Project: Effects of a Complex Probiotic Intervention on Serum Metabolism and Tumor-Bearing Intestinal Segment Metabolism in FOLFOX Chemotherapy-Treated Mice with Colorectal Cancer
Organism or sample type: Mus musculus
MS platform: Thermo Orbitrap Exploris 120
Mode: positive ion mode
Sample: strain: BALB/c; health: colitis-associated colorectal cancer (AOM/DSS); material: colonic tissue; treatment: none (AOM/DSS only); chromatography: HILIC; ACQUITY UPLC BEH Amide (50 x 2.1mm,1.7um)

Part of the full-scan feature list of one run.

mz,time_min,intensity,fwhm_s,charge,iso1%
74.099,0.11,1.3e5,11,-,-
395.055,0.20,3.8e5,2,-,-
654.452,0.20,3.1e5,2,-,-
651.139,0.20,2.7e5,3,-,-
74.098,0.20,2.6e5,3,-,-
649.124,0.20,1.9e5,4,-,-
650.129,0.20,1.7e5,4,-,-
74.100,0.20,1.1e5,3,-,-
840.686,0.25,7.3e5,3,-,-
684.556,0.26,1.5e6,3,-,-
706.540,0.26,1.4e6,3,-,-
686.571,0.26,1.4e6,3,-,-
369.350,0.26,1.3e6,3,-,-
463.130,0.26,1.2e6,2,-,-
447.383,0.26,1.0e6,3,-,-
685.436,0.26,6.7e5,3,1,40
445.367,0.26,5.6e5,6,-,-
730.540,0.26,4.9e5,3,-,-
734.571,0.26,4.7e5,3,-,-
732.553,0.26,2.8e5,3,-,-
376.259,0.27,1.3e6,2,-,-
546.524,0.27,1.1e6,2,-,-
449.348,0.27,1.1e6,2,-,-
439.389,0.27,1.0e6,2,-,-
411.358,0.27,6.0e5,3,-,-
805.548,0.27,4.4e5,14,-,-
226.180,0.27,4.4e5,6,-,-
244.190,0.27,3.3e5,3,-,-
782.553,0.27,1.7e5,3,-,-
336.326,0.28,1.6e6,3,-,-
437.193,0.28,1.6e6,2,-,-
277.201,0.28,1.5e6,3,-,-
326.305,0.28,1.5e6,7,-,-
556.530,0.28,1.4e6,2,-,-
294.227,0.28,1.2e6,2,-,-
558.378,0.28,9.8e5,3,-,-
256.263,0.28,9.6e5,7,-,-
310.258,0.28,9.1e5,3,-,-
324.289,0.28,9.1e5,7,-,-
308.243,0.28,8.3e5,3,-,-
424.363,0.28,7.8e5,3,-,-
438.378,0.28,7.6e5,4,-,-
328.321,0.28,7.5e5,3,-,-
209.153,0.28,6.3e5,3,-,-
324.274,0.28,5.4e5,3,-,-
394.352,0.28,4.5e5,4,-,-
496.420,0.28,4.4e5,5,-,-
322.258,0.28,4.3e5,3,-,-
380.337,0.28,4.1e5,4,-,-
452.393,0.28,4.0e5,5,-,-
363.289,0.28,2.4e5,3,-,-
864.574,0.29,1.7e6,3,-,-
296.243,0.29,1.4e6,3,-,-
340.269,0.29,1.3e6,3,-,-
361.273,0.29,1.2e6,3,-,-
526.430,0.29,8.3e5,3,-,-
821.531,0.29,8.2e5,3,-,-
279.170,0.29,7.7e5,3,-,-
482.405,0.29,7.6e5,3,-,-
354.285,0.29,7.5e5,4,-,-
468.389,0.29,7.4e5,3,-,-
389.305,0.29,5.8e5,3,-,-
324.238,0.29,5.5e5,3,-,-
350.305,0.29,5.3e5,4,-,-
540.447,0.29,4.3e5,4,-,-
857.471,0.29,3.7e5,3,-,-
310.238,0.29,3.6e5,3,-,-
773.532,0.31,1.6e6,2,-,-
326.253,0.31,1.4e6,7,1,16
775.547,0.31,1.2e6,2,-,-
435.394,0.31,1.2e6,3,-,-
268.212,0.31,1.1e6,3,-,-
277.157,0.31,1.1e6,3,-,-
819.515,0.31,9.2e5,3,-,-
357.311,0.31,8.0e5,3,-,-
570.457,0.31,7.2e5,3,-,-
556.441,0.31,7.1e5,2,-,-
512.415,0.31,6.2e5,4,-,-
283.110,0.31,5.8e5,4,-,-
312.253,0.31,5.8e5,3,-,-
614.484,0.31,3.8e5,3,-,-
200.082,0.31,1.6e5,5,-,-
263.142,0.32,1.7e6,2,-,-
797.530,0.32,1.7e6,3,1,45
793.501,0.32,1.6e6,3,-,-
563.350,0.32,1.3e6,2,-,-
282.279,0.32,1.3e6,5,-,-
811.486,0.32,1.2e6,3,-,-
771.516,0.32,1.2e6,3,1,41
312.238,0.32,1.2e6,3,-,-
214.180,0.32,9.4e5,3,-,-
813.502,0.32,9.4e5,3,-,-
193.158,0.32,9.3e5,3,-,-
175.148,0.32,9.2e5,3,-,-
587.350,0.32,8.9e5,2,-,-
120.080,0.32,8.8e5,3,-,-
211.169,0.32,8.5e5,3,-,-
809.471,0.32,8.5e5,2,-,-
72.081,0.32,7.8e5,6,-,-
581.338,0.32,7.0e5,2,-,-
316.284,0.32,6.6e5,4,-,-
176.070,0.32,6.5e5,2,-,-
817.499,0.32,6.1e5,3,-,-
289.141,0.32,5.9e5,2,-,-
157.076,0.32,5.0e5,7,-,-
841.500,0.32,5.0e5,3,-,-
201.066,0.32,4.9e5,3,-,-
320.256,0.32,4.8e5,5,-,-
292.227,0.32,4.2e5,3,-,-
296.206,0.32,3.9e5,3,-,-
603.323,0.32,3.9e5,2,-,-
288.253,0.32,3.8e5,3,-,-
806.552,0.32,2.9e5,13,1,73
166.086,0.32,2.9e5,6,-,-
172.063,0.33,1.7e6,4,-,-
122.081,0.33,1.6e6,3,-,-
193.143,0.33,8.5e5,4,-,-
207.076,0.33,8.3e5,3,-,-
348.289,0.33,7.2e5,7,-,-
158.165,0.33,6.8e5,4,-,-
275.125,0.33,5.4e5,3,-,-
170.079,0.33,5.1e5,4,-,-
112.050,0.33,4.2e5,6,-,-
233.092,0.33,3.6e5,3,-,-
104.053,0.33,3.5e5,4,-,-
212.032,0.34,3.7e5,3,-,-
179.118,0.34,1.8e5,15,-,-
181.928,0.34,1.5e5,3,-,-
163.086,0.34,1.3e5,3,-,-
106.065,0.34,1.2e5,3,-,-
281.196,0.35,1.7e6,4,-,-
347.230,0.35,9.4e5,3,1,21
177.066,0.35,7.7e5,5,-,-
298.222,0.35,6.3e5,4,-,-
303.178,0.35,4.8e5,3,-,-
363.204,0.35,3.1e5,3,-,-
190.050,0.35,3.1e5,6,-,-
285.075,0.35,2.8e5,3,-,-
192.079,0.35,2.1e5,3,-,-
319.151,0.35,1.8e5,3,-,-
320.163,0.35,1.6e5,6,-,-
165.954,0.35,1.1e5,3,-,-
257.266,0.35,9.8e4,3,-,-
115.086,0.35,9.4e4,9,-,-
204.065,0.36,1.1e6,6,1,14
174.055,0.36,5.5e5,7,-,-
261.109,0.36,4.4e5,3,-,-
288.191,0.36,3.9e5,5,-,-
193.097,0.36,3.6e5,3,-,-
240.180,0.36,2.6e5,3,-,-
308.160,0.36,2.6e5,3,-,-
70.065,0.36,2.0e5,5,-,-
428.285,0.36,1.2e5,3,-,-
172.087,0.36,9.7e4,13,-,-
257.222,0.36,9.5e4,3,-,-
235.111,0.37,8.7e5,5,-,-
356.253,0.37,6.1e5,3,-,-
179.128,0.37,5.8e5,3,-,-
261.069,0.37,5.2e5,4,-,-
201.109,0.37,5.1e5,3,-,-
114.091,0.37,3.8e5,4,-,-
187.144,0.37,2.4e5,3,-,-
270.191,0.37,1.9e5,5,-,-
117.102,0.37,9.4e4,3,-,-
267.180,0.38,1.3e6,3,-,-
303.232,0.38,1.1e6,3,-,-
125.071,0.38,8.4e5,4,-,-
367.284,0.38,7.5e5,3,-,-
205.061,0.38,6.6e5,3,-,-
212.164,0.38,5.7e5,3,-,-
284.206,0.38,4.8e5,3,-,-
171.138,0.38,4.7e5,3,-,-
129.102,0.38,4.6e5,3,-,-
346.233,0.38,4.3e5,4,-,-
313.248,0.38,4.1e5,3,-,-
317.088,0.38,2.5e5,5,-,-
214.047,0.38,2.3e5,3,-,-
215.139,0.38,2.1e5,3,-,-
415.280,0.38,2.0e5,3,-,-
171.113,0.38,1.7e5,3,-,-
408.195,0.38,1.5e5,5,-,-
125.107,0.38,1.5e5,15,-,-
144.102,0.38,1.4e5,13,-,-
124.087,0.38,1.0e5,3,-,-
577.519,0.39,1.3e6,3,1,38
792.574,0.39,1.2e6,3,-,-
158.060,0.39,9.1e5,4,-,-
764.544,0.39,8.3e5,3,1,42
162.055,0.39,7.2e5,7,-,-
311.232,0.39,6.6e5,3,-,-
789.546,0.39,4.9e5,3,-,-
237.087,0.39,4.7e5,2,-,-
279.231,0.39,4.6e5,3,-,-
816.573,0.39,4.6e5,3,-,-
192.065,0.39,4.4e5,3,-,-
276.134,0.39,3.5e5,3,-,-
603.534,0.39,2.6e5,3,-,-
187.050,0.39,2.4e5,4,-,-
234.098,0.39,2.0e5,3,-,-
305.136,0.39,1.9e5,3,-,-
337.237,0.39,1.8e5,11,-,-
141.102,0.39,1.4e5,15,-,-
627.535,0.39,1.3e5,7,-,-
302.305,0.41,1.6e6,2,-,-
231.120,0.41,1.4e6,2,-,-
771.514,0.41,1.1e6,3,1,41
295.129,0.41,1.1e6,3,-,-
192.159,0.41,1.1e6,3,-,-
454.329,0.41,1.0e6,3,-,-
332.218,0.41,1.0e6,3,-,-
435.287,0.41,1.0e6,3,-,-
794.590,0.41,8.0e5,3,-,-
787.488,0.41,6.7e5,3,-,-
254.196,0.41,6.6e5,3,-,-
431.253,0.41,5.9e5,3,-,-
406.295,0.41,5.1e5,2,-,-
385.212,0.41,4.9e5,3,-,-
342.247,0.41,4.6e5,3,-,-
749.533,0.41,4.2e5,3,-,-
339.253,0.41,3.9e5,3,-,-
165.112,0.41,3.7e5,2,-,-
229.154,0.41,3.6e5,3,-,-
615.455,0.41,2.9e5,3,-,-
74.060,0.41,2.5e5,7,-,-
408.310,0.41,2.1e5,5,-,-
330.246,0.42,1.3e6,3,-,-
304.284,0.42,1.2e6,3,1,22
902.574,0.42,1.1e6,3,1,56
316.231,0.42,7.4e5,2,-,-
781.548,0.42,5.5e5,13,1,41
288.289,0.42,4.9e5,3,-,-
780.580,0.42,4.8e5,3,-,-
802.559,0.42,4.7e5,5,1,55
304.186,0.42,3.7e5,5,-,-
874.543,0.42,3.7e5,3,-,-
907.530,0.42,3.7e5,2,-,-
360.255,0.42,2.8e5,4,-,-
518.353,0.42,2.7e5,3,-,-
294.145,0.42,2.5e5,4,-,-
900.557,0.42,2.4e5,4,-,-
789.501,0.42,2.3e5,5,-,-
313.237,0.42,2.0e5,5,-,-
923.503,0.42,1.8e5,3,-,-
804.577,0.42,1.6e5,4,-,-
165.102,0.42,1.5e5,15,-,-
515.288,0.42,1.0e5,11,-,-
167.154,0.42,9.4e4,13,-,-
318.281,0.43,1.3e6,3,-,-
796.585,0.43,1.1e6,2,-,-
784.548,0.43,7.1e5,8,1,58
808.549,0.43,6.6e5,8,1,45
359.218,0.43,4.8e5,3,-,-
495.319,0.43,4.6e5,13,1,33
826.558,0.43,4.5e5,7,1,52
383.219,0.43,4.3e5,3,1,24
762.564,0.43,4.3e5,6,1,55
150.055,0.43,4.0e5,3,-,-
759.565,0.43,3.9e5,9,-,-
539.288,0.43,3.5e5,10,-,-
812.580,0.43,3.4e5,5,1,39
322.143,0.43,3.0e5,2,-,-
319.227,0.43,2.4e5,3,-,-
757.549,0.43,2.3e5,3,-,-
260.257,0.43,1.9e5,3,-,-
830.590,0.43,1.7e5,6,1,76
760.549,0.43,1.6e5,7,-,-
836.584,0.43,1.5e5,4,-,-
493.303,0.43,1.5e5,11,-,-
628.499,0.43,1.3e5,9,-,-
805.477,0.43,1.2e5,7,-,-
700.572,0.44,1.6e6,3,1,43
205.118,0.44,1.2e6,3,-,-
246.242,0.44,9.4e5,3,-,-
170.071,0.44,3.5e5,7,-,-
89.071,0.44,3.4e5,3,-,-
738.528,0.44,3.0e5,4,-,-
393.220,0.44,2.0e5,3,-,-
426.321,0.44,1.8e5,3,-,-
385.235,0.44,1.6e5,4,-,-
394.258,0.44,1.4e5,3,-,-
224.892,0.44,1.3e5,10,-,-
143.081,0.44,9.9e4,12,-,-
261.126,0.45,1.5e6,2,-,-
279.137,0.45,1.5e6,3,1,11
301.119,0.45,1.5e6,3,-,-
149.074,0.45,1.2e6,3,-,-
212.149,0.45,8.5e5,3,-,-
314.207,0.45,8.1e5,3,-,-
334.143,0.45,5.8e5,3,-,-
286.310,0.45,4.7e5,2,-,-
475.258,0.45,3.8e5,3,-,-
379.200,0.45,3.7e5,2,-,-
422.290,0.45,3.7e5,4,-,-
358.241,0.45,3.1e5,5,-,-
308.160,0.45,2.4e5,3,-,-
427.299,0.45,2.1e5,2,-,-
497.240,0.45,1.5e5,3,-,-
399.213,0.45,1.4e5,3,-,-
533.335,0.46,1.3e6,2,-,-
482.360,0.46,1.2e6,4,1,28
233.078,0.46,1.2e6,3,-,-
459.284,0.46,1.0e6,3,1,28
283.128,0.46,9.4e5,3,-,-
168.123,0.46,5.2e5,3,-,-
189.052,0.46,2.9e5,3,-,-
401.283,0.46,2.8e5,2,-,-
395.108,0.46,2.6e5,5,-,-
89.060,0.46,2.4e5,3,-,-
500.275,0.46,2.0e5,8,-,-
744.553,0.46,2.0e5,3,-,-
298.116,0.46,1.6e5,4,-,-
196.154,0.46,1.6e5,3,-,-
581.239,0.46,1.5e5,7,-,-
282.142,0.46,1.3e5,5,-,-
187.225,0.46,1.3e5,13,-,-
133.086,0.46,1.3e5,3,-,-
213.084,0.46,1.3e5,4,-,-
540.291,0.46,1.0e5,9,-,-
415.188,0.46,9.8e4,3,-,-
151.096,0.47,1.8e6,3,-,-
284.206,0.47,1.7e6,3,-,-
173.078,0.47,1.4e6,3,-,-
256.175,0.47,1.3e6,3,-,-
218.092,0.47,1.1e6,6,1,12
456.345,0.47,8.4e5,3,-,-
433.269,0.47,8.4e5,3,-,-
328.321,0.47,7.2e5,5,1,21
277.104,0.47,6.8e5,2,-,-
102.055,0.47,4.5e5,3,-,-
310.310,0.47,2.4e5,3,-,-
168.025,0.47,2.4e5,6,-,-
344.217,0.47,1.8e5,3,-,-
325.215,0.47,1.7e5,8,-,-
516.249,0.47,1.1e5,8,-,-
107.967,0.48,7.2e5,7,-,-
279.097,0.48,6.2e5,3,-,-
130.086,0.48,5.4e5,4,-,-
218.211,0.48,5.3e5,3,-,-
123.940,0.48,5.2e5,7,-,-
318.148,0.48,4.0e5,4,-,-
139.914,0.48,3.9e5,7,-,-
184.003,0.48,2.5e5,7,-,-
290.171,0.48,2.3e5,5,-,-
208.918,0.48,2.1e5,7,-,-
102.091,0.48,1.4e5,14,-,-
147.055,0.48,1.4e5,14,-,-
200.902,0.48,1.4e5,7,-,-
131.118,0.48,1.1e5,3,-,-
300.201,0.49,1.5e6,3,-,-
283.175,0.49,1.4e6,3,-,-
290.269,0.49,1.2e6,3,1,19
349.208,0.49,4.1e5,3,-,-
235.107,0.49,4.0e5,3,-,-
328.233,0.49,3.7e5,3,-,-
321.131,0.49,2.4e5,3,-,-
305.157,0.49,2.4e5,2,-,-
304.150,0.49,2.2e5,3,-,-
383.255,0.49,1.4e5,3,1,36
286.139,0.49,1.4e5,3,-,-
75.055,0.49,1.3e5,7,-,-
126.022,0.49,9.2e4,9,-,-
246.152,0.51,1.7e6,4,1,13
375.214,0.51,1.2e6,3,1,20
205.118,0.51,1.1e6,3,-,-
391.188,0.51,8.5e5,3,1,19
335.221,0.51,7.6e5,3,1,21
298.274,0.51,7.3e5,3,1,23
235.128,0.51,5.6e5,3,-,-
317.211,0.51,4.9e5,3,-,-
370.258,0.51,4.4e5,3,-,-
280.263,0.51,4.0e5,3,-,-
352.248,0.51,3.1e5,3,-,-
227.175,0.51,3.0e5,3,-,-
335.934,0.51,2.3e5,2,-,-
129.066,0.51,2.0e5,6,-,-
163.123,0.51,1.8e5,4,-,-
320.269,0.51,1.7e5,3,-,-
296.158,0.51,1.5e5,6,-,-
101.071,0.51,1.2e5,6,-,-
312.132,0.51,1.1e5,7,-,-
139.123,0.51,1.1e5,7,-,-
185.128,0.51,9.2e4,3,-,-
157.097,0.51,9.1e4,4,-,-
398.290,0.52,1.8e6,5,1,24
274.176,0.52,1.5e6,3,1,13
380.279,0.52,9.1e5,3,1,23
327.201,0.52,5.6e5,2,-,-
155.081,0.52,2.3e5,3,-,-
353.232,0.52,2.0e5,3,-,-
372.259,0.52,1.9e5,3,-,-
365.157,0.52,1.9e5,3,-,-
386.273,0.52,1.8e5,12,-,-
400.307,0.52,1.5e5,5,-,-
317.088,0.52,1.5e5,5,-,-
257.149,0.52,1.1e5,3,-,-
462.950,0.53,1.2e6,3,1,14
178.971,0.53,8.7e5,4,-,-
478.923,0.53,7.5e5,3,-,-
266.930,0.53,4.4e5,3,-,-
337.085,0.53,2.7e5,3,-,-
